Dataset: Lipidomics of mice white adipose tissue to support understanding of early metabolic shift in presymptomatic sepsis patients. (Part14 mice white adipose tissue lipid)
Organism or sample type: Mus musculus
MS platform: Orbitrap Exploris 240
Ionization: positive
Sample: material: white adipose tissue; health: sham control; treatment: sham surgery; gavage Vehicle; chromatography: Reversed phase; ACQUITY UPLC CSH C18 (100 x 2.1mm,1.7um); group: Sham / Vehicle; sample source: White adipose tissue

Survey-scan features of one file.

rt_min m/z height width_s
14.17 1224.301 8.0e6 3
14.19 832.240 4.5e7 3
14.19 833.241 3.9e7 3
14.19 1266.260 1.9e7 6
14.20 966.226 4.4e7 3
14.20 816.300 1.5e7 3
14.22 1294.365 1.2e9 4
14.22 202.078 2.1e7 5
14.22 1322.398 1.5e7 5
14.22 706.598 1.3e7 5
14.22 1336.404 1.2e7 5
14.22 1295.205 8.6e6 3
14.22 1294.163 8.1e6 4
14.23 1350.427 9.1e7 4
14.23 1317.294 1.5e7 3
14.23 1316.294 1.1e7 3
14.23 1315.293 8.1e6 4
14.23 1294.566 7.8e6 4
14.26 815.700 7.7e6 5
14.28 619.527 2.1e7 3
14.28 614.572 1.4e7 3
14.28 1216.065 9.7e6 3
14.28 579.535 7.4e6 4
14.31 1056.275 3.1e7 5
14.32 1114.355 5.9e8 3
14.32 1171.418 4.3e7 3
14.32 1142.383 1.2e7 3
14.32 1156.394 6.9e6 3
14.33 1170.417 3.6e7 3
14.35 1130.295 2.4e7 4
14.35 1188.363 8.6e6 4
14.42 934.345 3.8e7 3
14.44 1266.261 2.0e7 15
14.44 1207.294 1.4e7 5
14.44 1206.293 1.2e7 9
14.44 1382.290 9.2e6 27
14.46 1057.276 1.7e7 6
14.46 1396.411 1.5e7 4
14.46 1056.276 1.4e7 6
14.46 1410.423 8.8e6 5
14.47 1368.384 8.0e8 4
14.47 1424.445 8.0e7 4
14.47 1070.328 3.7e7 5
14.47 1369.164 7.6e6 4
14.48 202.078 1.1e7 5
14.58 906.259 2.7e7 4
14.59 1322.322 9.9e6 17
14.60 202.078 1.2e7 5
14.61 1188.373 4.2e8 4
14.61 1244.436 3.0e7 4
14.61 890.319 1.1e7 4
14.61 1216.403 9.7e6 3
14.61 682.598 8.7e6 4
14.63 708.614 8.2e6 4
14.64 1206.302 2.1e7 5
14.64 1204.314 1.2e7 4
14.64 1262.366 7.7e6 5
14.69 1498.464 1.1e7 5
14.70 1442.403 4.5e8 4
14.70 1470.430 6.8e6 5
14.75 1144.347 2.9e7 3
14.77 1008.364 2.9e7 4
14.81 647.559 1.1e7 4
14.81 1461.231 1.1e7 11
14.81 642.603 9.3e6 3
14.85 1207.293 1.3e7 5
14.86 1262.393 2.7e8 3
14.86 1318.455 2.6e7 3
14.86 202.078 7.3e6 4
14.87 1462.231 8.5e6 11
14.88 1458.232 8.1e6 11
14.90 980.278 1.4e7 4
14.94 964.338 7.0e6 3
14.96 1308.216 1.6e7 5
14.97 699.596 1.9e7 7
14.97 772.685 1.7e7 13
14.97 721.578 9.8e6 7
15.00 1218.366 1.6e7 3
15.06 1082.383 2.0e7 3
15.09 1336.412 1.6e8 4
15.09 1392.474 1.9e7 4
15.19 1054.297 1.1e7 4
15.23 1292.385 8.5e6 3
15.30 1410.431 1.0e8 4
15.30 1466.492 1.3e7 4
15.32 1156.402 1.5e7 3
15.44 878.756 1.2e7 3
15.45 878.256 6.8e6 3
15.49 1484.449 4.9e7 3
15.55 1230.420 9.4e6 3
15.59 915.766 2.5e7 3
15.59 915.266 1.3e7 3
15.60 868.739 9.2e6 4
15.65 894.755 1.7e7 4
15.65 899.710 7.1e6 4
15.74 952.275 1.7e7 3
15.80 818.723 7.1e6 5
15.84 849.694 7.0e6 6
15.85 844.739 2.0e7 6
15.86 891.684 8.0e6 5
15.87 870.755 4.9e7 6
15.87 875.710 1.5e7 6
15.87 926.816 1.0e7 8
15.87 912.802 7.8e6 7
15.88 989.284 1.7e7 3
15.92 896.770 1.1e8 4
15.92 952.833 2.4e7 4
15.92 901.725 2.2e7 5
15.92 938.817 1.5e7 4
15.92 917.699 1.2e7 5
15.92 924.801 1.0e7 4
15.94 700.628 9.3e6 8
15.94 756.690 6.9e6 6
16.02 1026.294 1.1e7 3
16.12 820.739 1.5e7 5
16.13 851.710 1.5e7 4
16.13 888.802 9.0e6 5
16.14 846.754 6.4e7 4
16.14 902.816 1.5e7 6
16.15 1063.302 8.2e6 4
16.17 893.699 9.2e6 6
16.18 872.770 2.1e8 4
16.18 877.726 2.1e7 6
16.18 914.817 1.7e7 5
16.19 898.786 2.3e8 4
16.19 928.832 4.2e7 5
16.19 954.848 4.1e7 5
16.19 940.833 2.0e7 5
16.19 926.817 1.8e7 4
16.19 202.078 6.8e6 5
16.20 903.741 2.1e7 5
16.20 919.715 1.0e7 5
16.27 1100.813 1.2e7 4
16.38 1137.822 8.6e6 4
16.39 829.798 1.9e7 5
16.39 834.754 7.5e6 4
16.41 822.754 9.9e6 4
16.41 853.726 9.4e6 6
16.43 890.817 7.5e6 5
16.44 874.786 1.8e8 4
16.44 848.770 6.6e7 5
16.44 879.741 1.9e7 5
16.44 916.833 1.7e7 5
16.44 904.832 1.7e7 5
16.46 900.801 1.4e8 4
16.46 930.848 4.1e7 4
16.46 956.864 2.6e7 4
16.46 905.757 1.4e7 5
16.46 942.848 1.3e7 4
16.46 928.832 9.3e6 4
16.46 895.715 7.0e6 6
16.70 876.802 2.6e7 4
16.70 850.786 1.4e7 4
16.70 932.864 1.1e7 5
16.70 881.757 7.8e6 5
16.71 902.817 2.0e7 4
16.71 958.880 7.4e6 5
